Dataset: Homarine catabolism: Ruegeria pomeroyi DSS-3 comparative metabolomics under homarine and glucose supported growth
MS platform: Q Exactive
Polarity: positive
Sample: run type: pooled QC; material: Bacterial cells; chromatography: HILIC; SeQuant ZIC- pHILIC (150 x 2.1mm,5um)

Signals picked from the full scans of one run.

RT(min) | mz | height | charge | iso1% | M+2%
6.60 | 111.0669 | 3.1e4 | - | - | -
6.60 | 251.1261 | 2.9e4 | - | - | -
6.60 | 108.0560 | 2.7e4 | - | - | -
6.60 | 176.0928 | 2.6e4 | - | - | -
6.60 | 72.0451 | 2.6e4 | - | - | -
6.60 | 240.1091 | 2.6e4 | - | - | -
6.60 | 204.1233 | 2.4e4 | - | - | -
6.60 | 423.1830 | 2.1e4 | - | - | -
6.60 | 135.0666 | 1.7e4 | - | - | -
6.67 | 311.2328 | 1.8e4 | - | - | -
6.68 | 330.2639 | 1.9e4 | - | - | -
6.68 | 170.1288 | 1.8e4 | - | - | -
6.70 | 154.0444 | 2.1e4 | - | - | -
6.72 | 194.0674 | 1.8e4 | - | - | -
6.77 | 110.0604 | 1.9e4 | - | - | -
6.79 | 153.0910 | 1.8e4 | - | - | -
6.80 | 172.1696 | 3.2e4 | - | - | -
6.83 | 138.0882 | 8.4e4 | - | - | -
6.83 | 193.1588 | 2.1e4 | - | - | -
6.85 | 122.5473 | 2.4e4 | - | - | -
6.85 | 105.0701 | 1.6e4 | - | - | -
6.87 | 175.0017 | 2.4e4 | - | - | -
6.90 | 67.0298 | 2.0e4 | - | - | -
6.90 | 200.0543 | 2.0e4 | - | - | -
6.93 | 256.2271 | 1.8e4 | - | - | -
6.96 | 110.0716 | 1.6e5 | - | - | -
6.96 | 89.0715 | 1.6e5 | - | - | -
6.96 | 126.0664 | 1.3e5 | - | - | -
6.96 | 137.0821 | 1.3e5 | - | - | -
6.96 | 114.0665 | 1.2e5 | - | - | -
6.96 | 128.0820 | 1.1e5 | - | - | -
6.96 | 154.0975 | 1.0e5 | - | - | -
6.96 | 268.1040 | 9.9e4 | - | - | -
6.96 | 199.1270 | 9.7e4 | - | - | -
6.96 | 115.0869 | 9.0e4 | - | - | -
6.96 | 156.0768 | 8.3e4 | - | - | -
6.96 | 100.0510 | 8.2e4 | - | - | -
6.96 | 89.0351 | 7.6e4 | - | - | -
6.96 | 169.1084 | 7.0e4 | - | - | -
6.96 | 84.0563 | 7.0e4 | - | - | -
6.96 | 136.0870 | 6.3e4 | - | - | -
6.96 | 126.1028 | 6.0e4 | - | - | -
6.96 | 97.0845 | 5.8e4 | - | - | -
6.96 | 151.0975 | 5.8e4 | - | - | -
6.96 | 138.0550 | 5.6e4 | - | - | -
6.96 | 202.1801 | 5.2e4 | - | - | -
6.96 | 103.0506 | 5.1e4 | - | - | -
6.96 | 85.0402 | 5.1e4 | - | - | -
6.96 | 153.0771 | 5.0e4 | - | - | -
6.96 | 130.0613 | 4.9e4 | - | - | -
6.96 | 167.0928 | 4.9e4 | - | - | -
6.96 | 152.0819 | 4.7e4 | - | - | -
6.96 | 69.0455 | 4.6e4 | - | - | -
6.96 | 127.0503 | 4.2e4 | - | - | -
6.96 | 139.0503 | 3.7e4 | - | - | -
6.96 | 149.0822 | 3.6e4 | - | - | -
6.96 | 123.0807 | 3.2e4 | - | - | -
6.96 | 172.1093 | 3.1e4 | - | - | -
6.96 | 156.1131 | 2.9e4 | - | - | -
6.96 | 128.0708 | 2.5e4 | - | - | -
6.96 | 233.9149 | 2.4e4 | - | - | -
6.96 | 206.1027 | 2.3e4 | - | - | -
6.96 | 105.0681 | 2.3e4 | - | - | -
6.96 | 157.0972 | 2.3e4 | - | - | -
6.96 | 150.1027 | 2.2e4 | - | - | -
6.96 | 153.0659 | 2.1e4 | - | - | -
6.96 | 72.0451 | 2.0e4 | - | - | -
6.96 | 160.0969 | 1.9e4 | - | - | -
6.96 | 186.1125 | 1.8e4 | - | - | -
6.96 | 146.0812 | 1.7e4 | - | - | -
6.98 | 227.1998 | 2.6e4 | - | - | -
7.00 | 142.0863 | 1.8e4 | - | - | -
7.01 | 234.1489 | 2.5e4 | - | - | -
7.01 | 250.1780 | 2.4e4 | - | - | -
7.01 | 360.3236 | 2.1e4 | - | - | -
7.03 | 139.0503 | 3.8e4 | - | - | -
7.03 | 257.1497 | 1.8e4 | - | - | -
7.05 | 225.2074 | 1.3e5 | - | - | -
7.05 | 174.1854 | 2.2e4 | - | - | -
7.05 | 168.9461 | 2.1e4 | - | - | -
7.06 | 120.0908 | 2.3e4 | - | - | -
7.06 | 203.1069 | 1.6e4 | - | - | -
7.08 | 120.0779 | 4.9e4 | - | - | -
7.08 | 212.0328 | 3.3e4 | - | - | -
7.09 | 445.1648 | 3.2e4 | - | - | -
7.09 | 235.9130 | 2.5e4 | - | - | -
7.09 | 195.1098 | 2.5e4 | - | - | -
7.09 | 119.0827 | 2.2e4 | - | - | -
7.09 | 182.1177 | 1.9e4 | - | - | -
7.09 | 371.3268 | 1.9e4 | - | - | -
7.09 | 247.1653 | 1.8e4 | - | - | -
7.09 | 179.1260 | 1.7e4 | - | - | -
7.11 | 94.0456 | 7.0e4 | - | - | -
7.11 | 166.0832 | 3.9e4 | - | - | -
7.11 | 174.1125 | 2.0e4 | - | - | -
7.12 | 180.0958 | 2.8e4 | - | - | -
7.12 | 150.0267 | 2.5e4 | - | - | -
7.12 | 126.0915 | 2.1e4 | - | - | -
7.12 | 108.0560 | 1.8e4 | - | - | -
7.14 | 120.0779 | 4.6e4 | - | - | -
7.14 | 89.1079 | 2.2e4 | - | - | -
7.15 | 168.0656 | 2.4e4 | - | - | -
7.15 | 162.1278 | 2.0e4 | - | - | -
7.17 | 151.0943 | 4.8e4 | - | - | -
7.17 | 319.0546 | 2.7e4 | - | - | -
7.17 | 256.0591 | 2.0e4 | - | - | -
7.17 | 98.0605 | 2.0e4 | - | - | -
7.17 | 168.1232 | 1.9e4 | - | - | -
7.17 | 568.2965 | 1.8e4 | - | - | -
7.17 | 394.3525 | 1.7e4 | - | - | -
7.18 | 198.1251 | 1.4e5 | - | - | -
7.18 | 152.1008 | 1.4e5 | - | - | -
7.18 | 219.1044 | 3.6e4 | - | - | -
7.18 | 288.2897 | 2.5e4 | - | - | -
7.18 | 142.1169 | 2.3e4 | - | - | -
7.18 | 275.0911 | 2.1e4 | - | - | -
7.20 | 119.0717 | 6.6e4 | - | - | -
7.20 | 179.0894 | 1.8e4 | - | - | -
7.22 | 112.0619 | 3.7e4 | - | - | -
7.22 | 96.0561 | 2.6e4 | - | - | -
7.22 | 317.1918 | 2.6e4 | - | - | -
7.22 | 217.1072 | 2.3e4 | - | - | -
7.22 | 183.1856 | 2.2e4 | - | - | -
7.22 | 97.0653 | 2.2e4 | - | - | -
7.22 | 166.9750 | 2.1e4 | - | - | -
7.22 | 222.1488 | 1.9e4 | - | - | -
7.23 | 189.1234 | 2.0e4 | - | - | -
7.25 | 137.0821 | 8.7e4 | - | - | -
7.25 | 156.0770 | 3.9e4 | - | - | -
7.25 | 232.1193 | 3.4e4 | - | - | -
7.25 | 139.0947 | 2.7e4 | - | - | -
7.25 | 103.0507 | 2.7e4 | - | - | -
7.25 | 103.9561 | 2.3e4 | - | - | -
7.25 | 127.0616 | 1.8e4 | - | - | -
7.26 | 144.1020 | 5.3e4 | - | - | -
7.26 | 145.0496 | 3.7e4 | - | - | -
7.26 | 275.1753 | 3.3e4 | - | - | -
7.26 | 300.9768 | 2.9e4 | - | - | -
7.26 | 211.1693 | 2.8e4 | - | - | -
7.26 | 128.1071 | 2.2e4 | - | - | -
7.26 | 180.1020 | 2.2e4 | - | - | -
7.26 | 148.0394 | 2.1e4 | - | - | -
7.28 | 278.9031 | 6.2e4 | - | - | -
7.28 | 130.0500 | 6.2e4 | - | - | -
7.28 | 84.0450 | 5.5e4 | - | - | -
7.28 | 106.0530 | 4.9e4 | - | - | -
7.28 | 275.1037 | 2.8e4 | - | - | -
7.28 | 65.1098 | 2.2e4 | - | - | -
7.29 | 126.1590 | 1.1e5 | - | - | -
7.29 | 67.1194 | 4.7e4 | - | - | -
7.29 | 85.3361 | 4.4e4 | - | - | -
7.29 | 153.0738 | 4.0e4 | - | - | -
7.29 | 133.1054 | 3.6e4 | - | - | -
7.29 | 183.0740 | 3.4e4 | - | - | -
7.29 | 187.1442 | 2.5e4 | - | - | -
7.29 | 164.0070 | 2.4e4 | - | - | -
7.29 | 202.1802 | 1.9e4 | - | - | -
7.31 | 86.1298 | 1.5e5 | - | - | -
7.31 | 96.0813 | 3.6e4 | - | - | -
7.31 | 392.2876 | 3.1e4 | - | - | -
7.31 | 148.0345 | 2.8e4 | - | - | -
7.31 | 120.0810 | 2.7e4 | - | - | -
7.33 | 152.0706 | 6.5e4 | - | - | -
7.33 | 84.9301 | 3.9e4 | - | - | -
7.33 | 85.3360 | 3.8e4 | - | - | -
7.33 | 115.0501 | 2.5e4 | - | - | -
7.34 | 172.1161 | 1.5e5 | - | - | -
7.34 | 143.1854 | 5.3e4 | - | - | -
7.34 | 76.0764 | 4.0e4 | - | - | -
7.34 | 270.1480 | 3.6e4 | - | - | -
7.36 | 99.0253 | 7.0e4 | - | - | -
7.36 | 329.2798 | 4.2e4 | - | - | -
7.36 | 537.1667 | 2.2e4 | - | - | -
7.37 | 147.9837 | 3.7e4 | - | - | -
7.37 | 206.0401 | 2.6e4 | - | - | -
7.37 | 69.1380 | 2.0e4 | - | - | -
7.39 | 265.1364 | 4.3e4 | - | - | -
7.39 | 202.2112 | 3.3e4 | - | - | -
7.39 | 300.8851 | 3.1e4 | - | - | -
7.39 | 143.0817 | 2.2e4 | - | - | -
7.39 | 96.0561 | 2.2e4 | - | - | -
7.40 | 155.0043 | 1.0e5 | - | - | -
7.40 | 228.0916 | 6.6e4 | - | - | -
7.40 | 119.9915 | 4.0e4 | - | - | -
7.40 | 172.0968 | 3.4e4 | - | - | -
7.40 | 256.0591 | 2.6e4 | - | - | -
7.42 | 99.0383 | 5.9e4 | - | - | -
7.42 | 161.0123 | 5.7e4 | - | - | -
7.42 | 137.1075 | 3.7e4 | - | - | -
7.42 | 95.0860 | 3.6e4 | - | - | -
7.42 | 680.4796 | 3.3e4 | - | - | -
7.42 | 165.1388 | 3.2e4 | - | - | -
7.42 | 212.0328 | 2.8e4 | - | - | -
7.42 | 147.0805 | 2.8e4 | - | - | -
7.42 | 168.0656 | 2.4e4 | - | - | -
7.43 | 158.0750 | 8.2e4 | - | - | -
7.43 | 116.0453 | 5.5e4 | - | - | -
7.43 | 87.0935 | 4.5e4 | - | - | -
7.43 | 100.0510 | 2.6e4 | - | - | -
7.45 | 175.1015 | 1.4e5 | - | - | -
